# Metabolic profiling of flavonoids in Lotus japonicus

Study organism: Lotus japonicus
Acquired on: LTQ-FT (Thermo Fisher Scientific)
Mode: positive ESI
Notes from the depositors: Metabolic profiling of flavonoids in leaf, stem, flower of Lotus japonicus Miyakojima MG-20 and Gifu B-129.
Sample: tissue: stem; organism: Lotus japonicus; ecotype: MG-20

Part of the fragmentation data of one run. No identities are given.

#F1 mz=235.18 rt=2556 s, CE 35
85.91 = 100
86.89 = 6

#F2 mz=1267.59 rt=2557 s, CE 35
453.15 = 95
471.13 = 99
628.98 = 44
635.03 = 63
646.52 = 63
646.86 = 100
796.92 = 34
826.88 = 84
827.22 = 69
989.08 = 79
1120.97 = 73
1121.28 = 54
1134.62 = 57
1135.01 = 96

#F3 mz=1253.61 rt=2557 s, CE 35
421.20 = 75
439.17 = 90
457.09 = 79
603.01 = 34
618.93 = 53
764.70 = 37
765.05 = 46
782.62 = 43
782.90 = 61
940.91 = 34
974.95 = 98
1106.88 = 61
1107.16 = 60
1120.97 = 100

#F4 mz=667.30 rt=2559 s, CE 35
401.09 = 2
452.23 = 13
453.21 = 4
478.09 = 4
496.02 = 6
497.04 = 1
510.04 = 11
511.10 = 4
591.18 = 3
607.13 = 2
617.15 = 8
618.17 = 3
635.13 = 100
636.13 = 33

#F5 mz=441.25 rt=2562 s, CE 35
202.94 = 89
203.91 = 21
261.02 = 100
262.13 = 21
279.01 = 52
279.17 = 49
280.06 = 10
308.91 = 12
309.10 = 10
321.04 = 9
397.23 = 9
411.00 = 10
422.26 = 22
423.18 = 22

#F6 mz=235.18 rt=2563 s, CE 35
85.96 = 100
86.96 = 5

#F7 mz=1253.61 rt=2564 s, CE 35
421.18 = 54
439.13 = 100
457.05 = 47
474.95 = 45
618.92 = 47
619.19 = 64
764.96 = 56
782.54 = 43
782.94 = 79
974.83 = 95
975.12 = 72
1107.05 = 58
1120.79 = 75
1121.08 = 94

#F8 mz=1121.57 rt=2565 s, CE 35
863.45 = 2
898.50 = 2
911.46 = 1
948.54 = 1
994.49 = 6
1037.10 = 1
1037.42 = 4
1037.67 = 4
1061.49 = 2
1061.72 = 2
1065.55 = 100
1095.42 = 3
1095.67 = 3
1105.60 = 25

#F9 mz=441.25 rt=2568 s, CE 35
184.77 = 6
202.92 = 100
203.80 = 4
261.09 = 67
262.13 = 15
278.92 = 30
279.16 = 33
280.12 = 7
385.82 = 6
410.13 = 5
422.22 = 11
422.48 = 8
423.16 = 14
433.62 = 4

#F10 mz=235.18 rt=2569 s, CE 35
85.95 = 100
86.95 = 5
194.91 = 2

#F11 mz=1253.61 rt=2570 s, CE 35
439.08 = 100
457.03 = 59
457.27 = 39
615.16 = 32
618.92 = 71
632.61 = 28
633.04 = 30
764.70 = 32
764.96 = 40
782.91 = 69
974.95 = 52
1106.86 = 35
1107.08 = 28
1120.85 = 81

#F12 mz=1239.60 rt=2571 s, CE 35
423.22 = 39
439.07 = 53
439.27 = 62
457.00 = 46
457.18 = 40
581.22 = 36
599.02 = 48
616.90 = 41
619.12 = 60
1091.05 = 100
1091.53 = 47
1092.07 = 62
1106.79 = 72
1107.08 = 94

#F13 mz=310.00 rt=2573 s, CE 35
176.95 = 17
201.83 = 19
203.82 = 23
208.05 = 8
209.04 = 12
210.01 = 10
243.91 = 41
244.92 = 23
245.97 = 83
246.95 = 18
267.83 = 67
280.95 = 14
281.94 = 100
282.90 = 15

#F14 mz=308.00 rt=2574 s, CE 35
174.86 = 14
176.96 = 6
180.01 = 5
201.88 = 44
207.77 = 4
208.00 = 7
209.01 = 8
243.98 = 100
244.95 = 21
265.87 = 66
266.83 = 6
267.08 = 5
279.87 = 99
280.86 = 11

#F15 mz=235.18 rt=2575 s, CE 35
85.86 = 100
86.86 = 5
192.82 = 1
194.97 = 1

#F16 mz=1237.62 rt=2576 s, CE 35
405.05 = 14
423.26 = 40
441.00 = 25
441.20 = 23
581.21 = 53
581.54 = 19
598.65 = 20
599.08 = 54
616.38 = 16
616.86 = 41
1056.52 = 14
1074.41 = 20
1090.73 = 73
1091.00 = 100

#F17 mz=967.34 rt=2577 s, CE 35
286.96 = 67
337.03 = 8
432.91 = 100
506.90 = 10
785.90 = 6
786.24 = 8
803.92 = 7
804.24 = 7
805.00 = 10
805.25 = 7
806.17 = 5
948.12 = 10
948.45 = 5
949.21 = 12

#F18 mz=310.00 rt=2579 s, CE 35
176.92 = 13
201.90 = 11
203.89 = 25
209.08 = 10
243.95 = 30
244.90 = 26
245.95 = 72
246.98 = 18
266.84 = 10
267.82 = 70
268.86 = 10
280.88 = 13
281.88 = 100
282.92 = 10

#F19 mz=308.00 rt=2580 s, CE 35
174.93 = 13
176.99 = 8
179.91 = 4
201.90 = 39
208.00 = 8
209.08 = 11
209.92 = 4
216.02 = 5
243.95 = 100
244.91 = 26
265.87 = 70
266.82 = 7
279.91 = 96
280.96 = 12

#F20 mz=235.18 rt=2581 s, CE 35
85.90 = 100
86.92 = 4

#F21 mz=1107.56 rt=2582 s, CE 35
421.24 = 41
439.16 = 58
457.02 = 50
618.87 = 29
619.12 = 30
794.75 = 20
810.28 = 19
974.85 = 50
975.16 = 52
1051.50 = 100
1058.15 = 68
1078.58 = 27
1091.43 = 33
1091.64 = 39

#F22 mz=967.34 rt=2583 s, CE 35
286.96 = 56
337.08 = 6
354.89 = 3
432.93 = 100
594.51 = 3
594.81 = 9
803.69 = 3
803.96 = 3
804.22 = 3
805.14 = 4
805.39 = 3
932.18 = 3
948.36 = 4
949.27 = 3

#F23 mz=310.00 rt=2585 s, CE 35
176.83 = 10
201.90 = 14
203.92 = 23
208.97 = 11
211.02 = 5
243.91 = 34
244.96 = 18
245.99 = 63
246.96 = 17
267.87 = 54
268.85 = 6
280.92 = 15
281.91 = 100
282.92 = 13

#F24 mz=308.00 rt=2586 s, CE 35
174.96 = 12
179.91 = 4
201.84 = 30
202.85 = 5
207.99 = 8
208.95 = 11
215.92 = 4
237.86 = 4
243.91 = 86
244.92 = 24
265.83 = 67
266.84 = 6
279.92 = 100
280.96 = 12

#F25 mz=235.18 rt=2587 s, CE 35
85.94 = 100
86.96 = 4

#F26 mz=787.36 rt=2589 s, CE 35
327.13 = 17
345.18 = 21
362.99 = 18
503.14 = 20
520.64 = 13
521.03 = 34
521.26 = 35
538.80 = 28
539.03 = 28
593.16 = 24
610.82 = 10
750.85 = 28
751.17 = 26
769.09 = 100

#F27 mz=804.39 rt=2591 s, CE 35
327.21 = 8
344.91 = 6
345.21 = 7
363.07 = 16
503.01 = 10
503.21 = 9
521.03 = 27
539.00 = 55
592.97 = 8
593.23 = 8
610.96 = 7
751.03 = 22
769.02 = 100
786.92 = 21

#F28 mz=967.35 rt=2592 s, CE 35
286.92 = 67
336.96 = 6
432.96 = 100
594.37 = 5
594.71 = 6
594.99 = 5
786.28 = 5
804.05 = 5
805.10 = 6
805.28 = 9
947.23 = 4
948.19 = 7
949.01 = 5
949.99 = 6

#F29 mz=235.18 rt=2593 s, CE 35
85.97 = 100
86.97 = 5
194.93 = 1

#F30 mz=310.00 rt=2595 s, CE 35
176.89 = 11
201.91 = 9
203.87 = 18
207.99 = 6
209.04 = 10
210.05 = 6
243.98 = 32
244.96 = 20
245.96 = 58
246.98 = 17
267.82 = 53
280.92 = 14
281.91 = 100
282.92 = 11
